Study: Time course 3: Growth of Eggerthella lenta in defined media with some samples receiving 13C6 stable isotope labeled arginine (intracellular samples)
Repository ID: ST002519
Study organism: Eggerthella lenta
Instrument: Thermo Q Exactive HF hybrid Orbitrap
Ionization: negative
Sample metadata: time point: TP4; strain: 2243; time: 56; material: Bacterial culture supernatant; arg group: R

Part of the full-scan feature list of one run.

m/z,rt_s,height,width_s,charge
231.8696,586,2.6e4,9,-
348.8436,586,2.4e4,14,-
466.8022,586,2.4e4,23,-
113.9890,586,1.9e4,12,-
231.9439,586,1.8e4,11,-
253.0325,586,1.5e4,4,-
63.9926,586,1.3e4,20,-
96.9603,587,1.6e5,9,-
259.0227,587,1.2e4,6,-
113.0075,587,1.2e4,36,-
154.9283,588,1.3e4,19,-
630.8193,589,2.7e4,16,-
414.8312,589,1.9e4,12,-
368.8251,589,1.7e4,18,-
212.0163,589,1.4e4,7,-
468.8029,589,1.4e4,12,-
370.8255,589,1.3e4,5,-
196.8429,589,1.2e4,11,-
197.8951,590,1.1e5,15,1
178.8844,590,8.2e4,16,-
294.8717,590,5.3e4,14,-
210.9626,590,5.1e4,17,-
198.8943,590,4.4e4,16,-
316.8537,590,4.4e4,11,-
179.8922,590,4.2e4,12,-
132.8679,590,3.2e4,15,-
296.8718,590,2.5e4,14,-
554.8238,590,1.8e4,9,-
456.8471,590,1.7e4,14,-
159.8869,590,1.2e4,12,-
194.9060,590,8.2e4,25,-
146.9660,590,6.6e4,10,-
181.9473,590,4.5e4,14,-
231.9960,590,2.9e4,27,-
117.0212,590,1.7e4,7,-
301.9064,590,1.3e4,7,-
136.8630,590,1.3e4,11,-
296.8203,591,4.0e4,8,1
136.8917,591,3.2e4,10,-
153.8686,591,2.1e4,8,-
